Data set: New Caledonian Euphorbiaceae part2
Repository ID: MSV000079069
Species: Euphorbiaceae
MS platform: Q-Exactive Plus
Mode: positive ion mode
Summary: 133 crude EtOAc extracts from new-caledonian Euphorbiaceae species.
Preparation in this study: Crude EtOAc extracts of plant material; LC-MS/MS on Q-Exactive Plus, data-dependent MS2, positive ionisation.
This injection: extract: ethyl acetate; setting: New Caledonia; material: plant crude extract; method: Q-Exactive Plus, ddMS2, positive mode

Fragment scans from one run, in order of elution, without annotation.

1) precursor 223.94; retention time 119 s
55.9352:4 62.0192:45 71.9299:7 72.9377:4 90.9482:6 118.9252:5 137.0117:4 150.1028:15 151.1066:11 155.9746:4 165.0065:16 176.1181:23 177.1218:100 177.9560:4 178.1253:5 178.9463:3 191.1398:6 192.1452:46

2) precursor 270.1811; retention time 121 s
64.9195:8 73.0653:6 89.0601:8 112.0756:11 153.1016:10 164.1179:11 166.0974:15 166.1339:10 178.1339:19 180.1131:12 192.1495:16 198.1236:83 206.1286:12 224.1392:99 238.1546:43 239.1625:51 252.1706:7 270.1810:100

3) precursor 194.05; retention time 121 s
88.9529:3 116.9298:3 117.0340:4 133.0285:98 134.0315:14 135.0441:7 137.0597:15 145.0284:23 149.0597:14 165.0547:19 166.0579:4 166.9955:10 177.0546:30 178.0259:38 179.0298:9 185.0056:9 188.9249:4 194.0529:100

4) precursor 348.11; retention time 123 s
114.0916:18 172.0754:6 218.0818:1 228.0653:67 229.0709:9 240.0645:5 242.0444:46 243.0481:4 256.0603:41 257.0678:100 258.0719:8 272.0922:7 274.0714:11 284.0551:5 288.0857:6 316.0811:81 317.0861:7 348.1058:1

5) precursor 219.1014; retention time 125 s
129.0700:13 131.0855:28 134.9562:12 141.0697:15 157.0109:14 157.0648:20 158.0724:9 159.0064:23 159.0804:31 169.0646:15 174.0673:44 175.0749:10 186.0675:11 189.0908:100 190.0942:9 192.9617:13 201.0908:46 219.1012:41

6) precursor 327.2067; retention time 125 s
103.0542:1 114.0918:2 121.0647:1 131.0488:5 133.0646:10 135.0806:3 137.0596:23 144.0804:1 145.0637:1 151.0751:3 158.0964:3 163.0752:18 212.1067:1 238.1219:1 291.1857:3 292.1678:1 309.1959:1 327.2062:100

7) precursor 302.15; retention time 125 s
58.0657:1 61.0113:1 62.0191:12 67.0548:3 99.0807:96 100.0843:1 161.9433:1 176.1181:1 182.1289:4 204.0798:18 208.1435:4 223.1681:1 223.9435:3 244.1111:40 245.1143:2 246.0905:8 270.1264:11 302.1529:100

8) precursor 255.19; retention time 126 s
99.0808:18 124.0870:2 126.1154:3 150.1023:3 156.1130:3 164.1182:4 165.1262:4 178.1336:3 182.1287:83 183.1324:15 193.1573:19 194.1608:5 208.1443:100 209.1477:24 222.1599:17 223.1676:48 224.1711:14 255.1892:19

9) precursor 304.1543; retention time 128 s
201.0781:7 202.0861:6 204.1019:5 206.0814:3 217.0725:2 220.0967:1 232.0967:100 233.1003:8 239.0936:2 246.1123:3 254.1174:6 256.0967:2 271.1202:6 286.1436:61 287.1472:5 304.1542:43

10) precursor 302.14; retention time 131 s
62.0191:1 64.0940:1 206.0814:1 232.0970:2 244.0968:1 260.1281:3 270.1116:1 272.0913:6 273.0956:1 274.1440:2 284.1283:1 287.1148:13 288.1177:1 302.1384:100

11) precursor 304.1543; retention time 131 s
201.0786:6 202.0858:6 204.1021:5 206.0808:3 217.0729:1 232.0966:100 233.1000:9 246.1113:3 254.1176:7 256.0965:3 261.1310:1 271.1195:5 273.0942:5 286.1434:60 287.1465:7 288.1182:11 289.1221:3 304.1521:50

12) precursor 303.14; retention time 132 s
201.0786:3 202.0856:2 204.1019:2 206.0811:2 232.0967:29 244.0963:5 245.1032:2 260.1279:9 261.1302:2 270.1114:2 271.1198:2 272.0914:25 273.0949:6 274.1437:5 286.1433:17 287.1148:45 288.1183:12 303.1417:100

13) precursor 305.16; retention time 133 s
114.0916:2 201.0786:6 202.0860:7 204.1012:5 206.0809:5 228.9290:2 232.0966:75 233.1001:20 239.0938:3 254.1172:13 255.1206:5 256.0970:6 271.1198:10 272.1237:3 286.1433:100 287.1468:34 288.1493:2 305.1574:15

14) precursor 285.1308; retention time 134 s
56.0400:4 61.0114:6 78.9845:5 79.0218:5 90.9479:6 98.9287:4 100.9235:4 114.0916:29 129.9712:5 209.1644:5 211.0812:9 224.9271:18 229.0918:34 247.1029:30 248.1043:5 285.1310:100

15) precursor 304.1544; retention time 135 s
62.0193:3 114.0916:26 115.0947:2 192.0650:3 201.0783:8 202.0858:3 204.1014:3 208.8827:8 226.8939:5 232.0968:84 233.1011:5 239.0943:2 254.1178:11 256.0982:4 271.1218:11 286.1437:100 287.1464:9 304.1541:43

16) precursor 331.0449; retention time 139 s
63.9757:2 63.9795:2 96.0810:1 114.0917:4 253.0133:2 266.1175:1 271.0236:16 283.9951:1 299.0185:100 300.0227:10 300.9974:2 315.0135:3 316.0212:53 317.0245:4 331.0446:56

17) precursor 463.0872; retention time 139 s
73.0291:1 114.0915:3 271.0240:1 299.0185:34 300.0222:4 316.0212:12 331.0447:100 332.0480:11

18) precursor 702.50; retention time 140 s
61.8885:1 153.8885:1 166.8427:1 317.9469:1 702.4966:100

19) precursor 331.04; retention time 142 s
114.0915:4 201.0903:1 205.0857:5 243.1015:4 253.0124:1 271.0232:14 283.9950:2 285.8518:1 298.0073:1 299.0184:100 300.0225:11 300.9977:2 313.1422:1 315.0137:2 316.0212:56 317.0243:4 331.0444:46

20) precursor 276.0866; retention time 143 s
142.0651:21 143.0684:1 172.0756:32 173.0791:2 244.0603:100 245.0637:9 262.0712:2

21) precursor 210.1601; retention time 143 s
69.0705:32 84.0561:1 86.0354:3 100.0761:2 110.0716:1 125.0949:2 142.0976:100 143.1013:4 210.1601:22

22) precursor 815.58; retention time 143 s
562.4104:1 764.0882:1 815.5806:100

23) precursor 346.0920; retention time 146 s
114.0916:3 182.0603:1 200.0705:10 214.0863:1 228.0653:100 229.0688:6 242.0809:3 246.0760:48 247.0794:3 255.0527:4 256.0602:30 257.0635:2 270.0758:8 314.0656:50 315.0690:4 332.0763:7

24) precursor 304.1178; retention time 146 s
164.0709:7 206.0803:17 208.8833:3 226.8936:3 228.0646:14 229.0737:3 231.0509:2 232.0603:10 232.0961:4 244.0958:6 246.0758:100 247.0795:3 250.0706:22 258.1122:17 262.1071:3 272.0925:2 286.1071:18 286.1399:4

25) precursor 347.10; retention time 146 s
114.0916:3 200.0705:13 201.0736:3 228.0653:100 229.0686:29 230.0711:2 242.0809:3 246.0758:47 247.0791:13 255.0521:4 256.0601:28 257.0634:9 270.0758:8 271.0792:3 314.0655:42 315.0688:18 332.0760:5 333.0788:2

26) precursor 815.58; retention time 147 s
64.0702:9 64.0736:5 148.1083:1 370.4377:1 752.5688:1 815.5801:100

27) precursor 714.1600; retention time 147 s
63.9983:6 238.0472:3 239.0531:2 252.0264:25 253.0302:3 267.0501:4 280.0211:5 282.0728:5 295.0448:12 296.0490:2 310.0684:53 311.0713:13 368.0740:100 369.0774:28 370.0800:2

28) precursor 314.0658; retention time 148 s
142.0652:2 144.0807:3 170.0601:4 171.0677:1 172.0755:11 182.0598:8 183.0666:3 185.0470:8 199.0621:5 200.0706:75 201.0737:4 228.0654:100 229.0690:8 246.0760:95 247.0794:6 255.0522:4 256.0603:5 314.0654:2

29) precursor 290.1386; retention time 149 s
63.9929:9 85.0651:1 164.0706:5 170.1533:3 206.0810:16 213.0788:5 218.0810:100 219.0844:6 230.0807:3 231.0897:12 232.0963:4 244.1336:2 249.1007:4 254.1175:3 257.1043:3 272.1278:74 273.1306:6 290.1382:35

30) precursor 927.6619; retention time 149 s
927.6619:100
